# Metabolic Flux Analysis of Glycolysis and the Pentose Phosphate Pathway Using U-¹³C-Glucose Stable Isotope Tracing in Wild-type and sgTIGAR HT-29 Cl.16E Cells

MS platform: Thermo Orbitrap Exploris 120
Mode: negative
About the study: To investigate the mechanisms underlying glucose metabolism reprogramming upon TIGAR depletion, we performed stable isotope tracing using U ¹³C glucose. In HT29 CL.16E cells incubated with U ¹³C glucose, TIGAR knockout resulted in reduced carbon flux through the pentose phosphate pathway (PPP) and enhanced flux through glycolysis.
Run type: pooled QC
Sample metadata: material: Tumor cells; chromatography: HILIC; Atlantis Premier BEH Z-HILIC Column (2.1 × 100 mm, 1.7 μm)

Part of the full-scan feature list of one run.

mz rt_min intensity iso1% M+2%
791.9059 5.76 3.0e4 - -
759.7448 5.76 2.9e4 - -
907.0692 5.76 2.9e4 - -
711.1159 5.77 2.4e5 21 -
635.1213 5.77 2.1e5 24 -
929.0488 5.77 1.8e5 26 -
663.0480 5.77 1.2e5 29 -
951.0332 5.77 1.1e5 32 -
641.8067 5.77 9.0e4 - -
730.9456 5.77 9.0e4 - -
839.9118 5.77 8.8e4 - -
779.9334 5.77 8.6e4 - -
790.9237 5.77 8.4e4 - -
766.7484 5.77 8.4e4 - -
714.1172 5.77 8.0e4 - -
690.7952 5.77 7.8e4 - -
888.9014 5.77 7.1e4 - -
886.7052 5.77 6.8e4 - -
828.9211 5.77 6.6e4 - -
809.0932 5.77 6.4e4 - -
593.8001 5.77 6.4e4 - -
864.7230 5.77 6.2e4 - -
1049.0086 5.77 6.1e4 - -
741.9358 5.77 5.3e4 - -
691.7764 5.77 5.2e4 - -
719.9544 5.77 5.0e4 - -
543.8289 5.77 4.8e4 - -
799.7630 5.77 4.6e4 - -
600.8045 5.77 4.5e4 - -
749.0724 5.77 4.2e4 - -
436.8475 5.77 4.1e4 - -
758.7612 5.77 4.1e4 - -
810.7552 5.77 4.0e4 - -
661.7673 5.77 3.7e4 - -
801.9155 5.77 3.6e4 - -
859.7413 5.77 3.2e4 - -
900.8748 5.77 3.1e4 - -
860.7274 5.77 2.9e4 - -
772.7572 5.77 2.3e5 - -
870.7335 5.77 1.8e5 - -
570.7973 5.77 1.4e5 - -
450.8391 5.77 1.2e5 - -
892.7161 5.77 1.2e5 - -
668.7727 5.77 1.1e5 - -
592.8182 5.77 8.8e4 - -
968.7105 5.77 7.9e4 - -
701.7861 5.77 6.7e4 - -
653.7803 5.77 6.7e4 - -
603.8102 5.77 6.5e4 - -
990.6913 5.77 5.5e4 - -
850.9030 5.77 5.2e4 - -
712.7770 5.77 5.0e4 - -
762.7474 5.77 4.7e4 - -
773.7384 5.77 4.3e4 - -
713.7597 5.77 3.8e4 - -
811.7374 5.77 3.8e4 - -
664.7690 5.77 3.6e4 - -
611.7978 5.77 3.4e4 - -
761.7652 5.77 3.3e4 - -
671.7750 5.77 3.2e4 - -
674.7812 5.78 2.5e5 - -
576.8050 5.78 2.2e5 - -
472.8194 5.78 1.3e5 - -
794.7392 5.78 1.3e5 - -
530.1726 5.78 1.1e5 - -
696.7635 5.78 9.4e4 - -
422.0688 5.78 8.9e4 - -
690.7546 5.78 8.9e4 - -
592.7801 5.78 7.2e4 - -
449.1341 5.78 6.6e4 - -
698.1220 5.78 5.5e4 - -
663.7878 5.78 5.5e4 - -
816.7223 5.78 5.4e4 - -
914.6971 5.78 4.7e4 - -
810.7121 5.78 4.3e4 - -
698.8656 5.78 4.0e4 - -
894.8186 5.78 3.3e4 - -
984.6815 5.78 3.2e4 - -
871.7178 5.78 3.2e4 - -
438.8347 5.79 9.2e4 - -
728.8819 5.79 8.5e4 - -
1022.8997 5.80 1.6e5 - -
1000.9180 5.80 1.1e5 - -
700.9807 5.80 2.4e5 - -
603.0025 5.80 2.2e5 - -
643.9551 5.80 1.7e5 - -
547.9220 5.80 1.7e5 - -
665.9393 5.80 1.6e5 - -
722.9633 5.80 1.5e5 - -
567.9625 5.80 1.5e5 - -
853.0531 5.80 1.4e5 - -
763.9134 5.80 9.0e4 - -
591.0451 5.80 6.1e4 - -
525.9435 5.80 5.9e4 - -
757.0104 5.81 1.9e5 - -
736.9770 5.81 1.2e5 - -
776.0838 5.81 1.1e5 - -
427.9638 5.81 8.4e4 - -
449.9458 5.81 8.1e4 - -
399.0458 5.81 6.8e4 - -
848.0931 5.82 2.6e5 - -
639.0000 5.82 2.4e5 - -
968.0467 5.82 7.1e4 - -
523.9991 5.82 4.9e4 - -
825.1236 5.83 1.4e5 - -
408.0114 5.83 1.2e5 - -
403.0527 5.83 8.5e4 - -
1039.0894 5.83 8.0e4 - -
617.0161 5.83 5.7e4 - -
871.0720 5.83 5.5e4 - -
599.0068 5.83 5.0e4 - -
967.0641 5.83 4.6e4 - -
409.9537 5.83 1.8e5 - -
712.0657 5.83 1.7e5 - -
614.0891 5.83 1.6e5 - -
892.1241 5.83 1.4e5 - -
734.0474 5.83 1.1e5 - -
914.1075 5.83 9.9e4 - -
952.1025 5.83 9.7e4 - -
670.0544 5.83 8.5e4 - -
945.0824 5.83 7.7e4 - -
681.0933 5.83 6.9e4 - -
974.0822 5.83 6.0e4 - -
832.0229 5.83 4.6e4 - -
988.0891 5.83 4.4e4 - -
850.0340 5.84 2.7e5 17 -
676.0637 5.84 2.0e5 - -
405.9818 5.84 1.5e5 - -
1007.0561 5.84 1.5e5 - -
470.0579 5.84 1.1e5 - -
909.0808 5.84 8.3e4 - -
703.0759 5.84 7.3e4 - -
544.9932 5.84 5.1e4 - -
492.0400 5.84 4.8e4 - -
642.9716 5.84 4.0e4 - -
893.9979 5.85 2.3e5 - -
563.0051 5.85 2.2e5 - -
991.9746 5.85 1.5e5 - -
758.9581 5.85 1.5e5 - -
796.0213 5.85 1.3e5 - -
431.9355 5.85 1.1e5 - -
453.9173 5.85 6.2e4 - -
714.1168 5.85 5.3e4 - -
529.9124 5.85 5.0e4 - -
887.9895 5.85 4.6e4 - -
676.9546 5.85 4.3e4 - -
590.0171 5.85 4.2e4 - -
473.0646 5.85 4.2e4 - -
578.9777 5.85 4.2e4 - -
818.0032 5.85 3.7e4 - -
420.8252 5.85 3.6e4 - -
572.0062 5.85 3.3e4 - -
606.9687 5.85 3.1e4 - -
780.9397 5.86 1.7e5 - -
682.9635 5.86 1.3e5 - -
569.9059 5.86 1.1e5 - -
878.9162 5.86 1.1e5 - -
802.9213 5.86 1.0e5 - -
900.8972 5.86 1.0e5 - -
471.9289 5.86 9.8e4 - -
449.9475 5.86 9.4e4 - -
856.9337 5.86 6.3e4 - -
922.8798 5.86 6.1e4 - -
778.9973 5.86 5.6e4 - -
645.9003 5.86 5.3e4 - -
704.9450 5.86 5.0e4 - -
1020.8548 5.86 4.9e4 - -
876.9733 5.86 4.8e4 - -
433.9737 5.86 4.0e4 - -
898.9551 5.86 3.7e4 - -
416.8547 5.86 3.4e4 - -
1042.8361 5.86 3.0e4 - -
611.9983 5.86 2.9e4 - -
545.9818 5.87 1.4e5 - -
667.8820 5.87 1.1e5 - -
438.8359 5.87 1.1e5 - -
689.8638 5.87 9.3e4 - -
567.9636 5.87 7.8e4 - -
787.8398 5.87 7.4e4 - -
765.8580 5.87 6.3e4 - -
665.9401 5.87 6.0e4 - -
591.8879 5.87 5.6e4 - -
907.7972 5.87 5.1e4 - -
711.8456 5.87 4.8e4 - -
392.1130 5.87 4.3e4 - -
831.8042 5.87 4.3e4 - -
929.7799 5.87 3.6e4 - -
493.9122 5.87 3.3e4 - -
613.8694 5.87 3.2e4 - -
825.7954 5.87 2.9e4 - -
683.8556 5.87 2.8e4 - -
803.8119 5.87 2.8e4 - -
554.8246 5.88 6.3e4 - -
460.8189 5.88 5.0e4 - -
687.9218 5.88 4.6e4 - -
785.8974 5.88 3.3e4 - -
434.8668 5.88 3.2e4 - -
456.8470 5.88 2.0e5 - -
489.0732 5.88 1.6e5 19 7
576.8063 5.88 1.4e5 - -
445.0529 5.88 9.2e4 11 -
696.7645 5.88 6.7e4 - -
609.0330 5.88 5.5e4 - -
592.7799 5.88 4.6e4 - -
674.7819 5.88 4.5e4 - -
472.8206 5.88 4.3e4 - -
816.7223 5.88 3.9e4 - -
511.0552 5.88 3.8e4 - -
631.0141 5.88 3.6e4 - -
712.7378 5.88 3.3e4 - -
707.0106 5.88 2.9e4 - -
598.7886 5.89 7.2e4 - -
478.8307 5.89 6.9e4 - -
620.7703 5.89 4.1e4 - -
718.7456 5.89 3.8e4 - -
500.8126 5.90 5.4e4 - -
484.8384 5.90 4.3e4 - -
402.8334 5.90 3.1e4 - -
498.9408 5.92 8.8e4 9 -
618.8999 5.92 6.3e4 - -
738.8590 5.92 3.9e4 - -
629.1353 5.92 3.9e4 20 -
596.9188 5.92 3.5e4 - -
640.8822 5.92 3.5e4 - -
716.8767 5.92 3.0e4 - -
732.0481 5.93 1.1e5 23 -
408.9920 5.93 4.2e4 - -
754.0297 5.93 3.3e4 25 -
528.9510 5.93 2.9e4 17 -
605.1941 5.94 1.4e5 27 7
804.2186 5.94 5.3e4 31 10
402.9040 5.94 3.4e4 18 -
409.1025 5.94 3.2e4 - -
424.8988 5.95 5.8e4 - -
446.9660 5.95 4.1e4 - -
506.9028 5.95 3.9e4 - -
972.3429 5.96 5.7e4 42 -
746.9814 5.98 4.5e4 - -
519.9540 5.98 4.5e4 - -
541.9375 5.98 3.2e4 - -
605.0430 5.98 1.1e5 - -
703.0191 5.98 8.3e4 - -
649.0892 5.98 7.8e4 - -
886.0842 5.98 7.8e4 - -
687.0462 5.98 7.5e4 - -
908.0654 5.98 7.1e4 - -
589.0697 5.98 7.0e4 - -
681.0372 5.98 6.5e4 - -
725.0010 5.98 6.1e4 - -
870.1118 5.98 5.8e4 - -
462.2205 5.98 5.7e4 19 -
671.0719 5.98 5.3e4 - -
709.0277 5.98 5.2e4 - -
892.0915 5.98 4.8e4 - -
627.0239 5.98 3.8e4 - -
563.2681 5.98 3.3e4 23 -
665.0644 5.98 3.1e4 - -
876.1190 5.98 3.0e4 - -
421.1032 5.98 2.9e4 - -
583.0606 5.98 1.8e5 14 -
788.1072 5.98 1.7e5 18 6
864.1023 5.98 6.7e4 - -
810.0866 5.98 6.0e4 - -
993.1517 5.98 5.8e4 - -
842.1196 5.98 4.0e4 - -
471.0856 5.98 3.8e4 - -
463.9865 5.98 3.8e4 - -
1047.1675 5.98 3.6e4 - -
766.1257 5.99 2.2e5 18 8
744.1439 5.99 1.8e5 21 -
565.0485 5.99 4.5e4 - -
561.0782 5.99 4.0e4 - -
1025.1857 5.99 3.4e4 - -
911.0661 5.99 3.3e4 44 -
704.1254 5.99 2.9e4 - -
949.1908 6.00 2.0e5 - -
927.2093 6.00 1.6e5 27 11
453.0752 6.00 1.2e5 20 -
440.1319 6.00 1.1e5 20 -
527.1124 6.00 1.0e5 30 -
889.0843 6.00 5.8e4 28 -
623.1976 6.00 5.8e4 - -
449.1522 6.00 4.5e4 - -
706.0198 6.00 4.3e4 - -
760.2303 6.00 3.5e4 26 -
709.1629 6.00 2.8e4 60 -
1034.2796 6.01 2.7e5 35 14
952.1920 6.01 1.7e5 33 -
769.1270 6.01 1.7e5 25 -
791.1080 6.01 1.6e5 23 7
424.9766 6.01 1.5e5 12 -
974.1731 6.01 1.5e5 27 10
484.9849 6.01 1.4e5 28 18
608.0439 6.01 1.3e5 14 -
628.1567 6.01 7.4e4 18 -
867.1036 6.01 6.2e4 23 -
999.2990 6.01 5.9e4 35 -
445.0908 6.01 5.9e4 - -
425.1453 6.01 3.5e4 - -
584.1670 6.01 3.2e4 - -
841.7235 6.01 3.0e4 - -
914.3215 6.02 2.1e5 33 10
895.2620 6.02 1.8e5 33 8
548.1903 6.02 1.5e5 18 -
1018.3044 6.02 1.2e5 32 14
911.2352 6.02 1.0e5 33 15
794.2514 6.02 7.3e4 28 27
977.3166 6.02 4.7e4 - -
972.2799 6.02 3.6e4 - -
936.3032 6.02 3.3e4 - -
611.1854 6.02 3.3e4 - -
835.2399 6.03 2.3e5 28 10
690.2107 6.03 1.2e5 33 15
507.1355 6.03 7.2e4 30 16
869.0827 6.03 5.8e4 - -
950.1953 6.03 5.5e4 42 -
401.0153 6.03 4.8e4 - -
789.2148 6.03 4.5e4 22 50
847.1130 6.03 4.3e4 - -
892.2300 6.03 3.4e4 - -
867.1856 6.03 3.3e4 - -
891.2362 6.03 3.3e4 - -
664.0454 6.03 3.1e4 - -
728.1702 6.03 2.6e5 23 9
562.9720 6.03 2.1e5 27 13
527.0931 6.03 1.3e5 14 -
686.0163 6.03 9.5e4 25 19
816.2334 6.03 7.5e4 - -
633.1677 6.03 5.8e4 - -
589.1391 6.03 4.1e4 32 -
933.2165 6.04 2.3e5 28 11
734.1777 6.04 1.2e5 - -
545.1058 6.04 1.0e5 20 -
873.1938 6.04 7.2e4 32 12
731.1444 6.04 5.2e4 24 -
914.2100 6.04 4.7e4 35 -
936.1904 6.04 3.9e4 38 -
606.1488 6.04 3.0e4 - -
750.1520 6.05 2.6e5 24 7
917.2430 6.05 1.5e5 27 10
971.1722 6.05 1.3e5 28 12
652.1747 6.05 7.1e4 26 -
690.1262 6.05 5.2e4 27 -
753.1255 6.05 4.6e4 - -
715.1703 6.05 4.4e4 28 -
1015.2199 6.05 3.6e4 - -
955.1967 6.06 1.3e5 27 -
772.1331 6.06 1.2e5 23 -
794.1998 6.06 1.1e5 20 -
756.1599 6.06 7.8e4 25 -
832.1545 6.06 6.7e4 30 15
485.0848 6.06 5.8e4 - -
939.2223 6.06 5.6e4 32 -
410.0363 6.06 3.6e4 - -
816.1761 6.06 3.4e4 - -
977.1771 6.06 3.3e4 - -
999.2437 6.06 3.3e4 - -
567.0869 6.07 2.0e5 17 4
536.0684 6.07 7.5e4 - -
870.1111 6.07 5.5e4 25 19
1037.2007 6.07 4.4e4 34 26
892.0916 6.07 4.2e4 - -
794.1148 6.07 4.2e4 - -
838.1628 6.07 4.0e4 25 -
471.0855 6.07 3.4e4 - -
703.0181 6.07 3.3e4 - -
735.1804 6.07 3.0e4 - -
551.1125 6.07 1.5e5 20 -
633.1156 6.07 7.2e4 22 -
854.1368 6.07 6.1e4 22 21
908.0653 6.07 4.0e4 - -
715.1189 6.07 3.3e4 - -
693.0521 6.07 2.9e4 - -
482.1018 6.08 1.5e5 20 9
649.0894 6.08 7.4e4 19 -
671.0711 6.08 5.7e4 17 -
687.0464 6.08 4.8e4 22 -
712.1608 6.08 4.0e4 - -
695.0283 6.08 3.7e4 47 -
876.1172 6.08 3.3e4 - -
724.9999 6.08 3.0e4 - -
767.2455 6.09 2.1e5 31 11
489.9932 6.09 1.9e5 12 -
571.9839 6.09 1.1e5 29 18
868.2933 6.09 6.3e4 39 13
510.0710 6.09 3.8e4 - -
511.9610 6.09 3.4e4 - -
421.1031 6.09 3.0e4 - -
808.2201 6.10 3.4e4 - -
428.9324 6.10 3.3e4 - -
745.1107 6.11 7.3e4 17 -
647.1363 6.11 5.8e4 18 -
767.0916 6.11 5.6e4 - -
729.1392 6.11 4.6e4 - -
928.1754 6.11 3.9e4 - -
950.1554 6.11 3.6e4 - -
723.1292 6.11 3.3e4 - -
830.1984 6.11 3.1e4 - -
519.0518 6.12 7.9e4 - -
541.0341 6.12 5.7e4 - -
